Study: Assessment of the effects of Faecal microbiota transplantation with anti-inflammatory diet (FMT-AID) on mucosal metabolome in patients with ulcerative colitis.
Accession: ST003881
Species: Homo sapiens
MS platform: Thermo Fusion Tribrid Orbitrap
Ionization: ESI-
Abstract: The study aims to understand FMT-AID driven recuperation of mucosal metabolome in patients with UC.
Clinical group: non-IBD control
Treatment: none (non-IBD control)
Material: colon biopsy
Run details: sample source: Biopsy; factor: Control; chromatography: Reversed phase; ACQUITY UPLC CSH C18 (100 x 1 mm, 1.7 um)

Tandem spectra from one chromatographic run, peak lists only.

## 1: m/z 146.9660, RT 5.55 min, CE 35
61.988:999 102.931:118 89.024:82 102.948:74 146.965:47 137.074:43 57.018:31

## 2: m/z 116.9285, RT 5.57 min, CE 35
116.928:999 99.925:990

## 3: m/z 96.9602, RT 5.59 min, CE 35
78.958:999 96.959:398 79.957:123

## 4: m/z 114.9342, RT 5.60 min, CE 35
97.931:999 114.933:932 65.300:83 76.210:77 110.922:75 64.657:73 63.493:72 106.457:72 100.655:69 86.549:68

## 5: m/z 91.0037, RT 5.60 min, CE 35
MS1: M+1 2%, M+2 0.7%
78.497:999 69.749:904 72.831:882 53.492:853 67.503:788

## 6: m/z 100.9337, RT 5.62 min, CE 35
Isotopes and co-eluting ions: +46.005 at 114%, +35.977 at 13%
54.436:999 79.561:955 60.703:940 59.126:896 66.315:891 52.402:780

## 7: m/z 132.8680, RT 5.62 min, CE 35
115.920:999 100.933:742 132.867:670 102.931:260 99.925:190 96.969:164 115.003:128 78.958:118 59.068:52 78.988:44

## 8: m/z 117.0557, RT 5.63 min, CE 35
99.925:999 73.029:38

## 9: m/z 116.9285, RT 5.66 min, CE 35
116.928:999 99.925:917

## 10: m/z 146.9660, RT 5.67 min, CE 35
61.988:999 102.931:324 102.948:134 89.024:133 100.933:122 146.965:86 52.069:71 78.904:69

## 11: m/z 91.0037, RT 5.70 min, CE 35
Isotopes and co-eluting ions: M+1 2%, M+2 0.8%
80.090:999 55.864:883

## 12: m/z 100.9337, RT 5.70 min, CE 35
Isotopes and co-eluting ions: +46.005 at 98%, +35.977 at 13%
56.237:999 66.944:976 70.676:971 67.486:852

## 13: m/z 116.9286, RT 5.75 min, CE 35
116.928:999 99.925:903

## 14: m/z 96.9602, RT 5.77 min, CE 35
78.958:999 96.959:385 79.957:138

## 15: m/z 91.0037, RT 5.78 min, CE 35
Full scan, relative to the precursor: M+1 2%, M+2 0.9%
52.146:999 70.425:814 76.007:779 62.540:729

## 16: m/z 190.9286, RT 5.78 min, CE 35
102.948:999 148.035:379 146.938:197 161.043:126 100.933:101 147.027:67 147.032:63

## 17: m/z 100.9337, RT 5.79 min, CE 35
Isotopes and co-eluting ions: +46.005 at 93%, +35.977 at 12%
78.880:999 53.902:946 59.795:825 53.442:772 85.575:748

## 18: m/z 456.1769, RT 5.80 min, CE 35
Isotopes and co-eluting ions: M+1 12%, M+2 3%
456.173:999 78.958:447 171.005:376 152.995:165 214.047:111 412.217:63 96.969:57 114.055:56 365.113:39 140.010:34

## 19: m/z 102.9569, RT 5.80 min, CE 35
79.028:999 56.047:946 68.443:925 73.644:886 64.654:873 53.496:863 72.475:844 93.951:822 66.282:779

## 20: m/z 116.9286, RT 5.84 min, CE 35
116.928:999 99.925:939

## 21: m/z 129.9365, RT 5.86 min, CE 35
61.988:999 88.040:371 109.985:128 97.931:128 54.944:114 100.104:109 98.094:108 66.045:108

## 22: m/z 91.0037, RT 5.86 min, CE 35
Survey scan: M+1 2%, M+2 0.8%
60.711:999 50.289:901 54.137:896 56.042:853 80.829:836 51.306:792

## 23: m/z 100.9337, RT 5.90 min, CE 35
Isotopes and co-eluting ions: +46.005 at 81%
75.729:999 84.953:938 54.889:896 65.494:886 84.125:870 76.465:844 57.762:837 68.701:834

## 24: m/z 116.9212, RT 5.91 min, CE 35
99.925:999

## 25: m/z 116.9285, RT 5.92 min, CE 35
116.928:999 99.925:941

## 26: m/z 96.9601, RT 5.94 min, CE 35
78.958:999 96.959:344 79.957:134

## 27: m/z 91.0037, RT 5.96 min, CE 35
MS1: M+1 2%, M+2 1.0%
65.965:999 57.082:873 60.409:872 59.044:871 57.570:809

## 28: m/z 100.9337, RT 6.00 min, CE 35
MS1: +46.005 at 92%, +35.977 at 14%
72.976:999 52.834:990 94.510:976 67.119:953 91.546:945 65.022:943 54.293:914 55.693:905 68.170:881 60.212:876

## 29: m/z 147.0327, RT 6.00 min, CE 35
61.988:999 147.032:599 102.948:351 102.931:226 89.024:180 100.925:157 76.089:126 111.006:110

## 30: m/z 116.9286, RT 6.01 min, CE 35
116.928:999 99.925:944
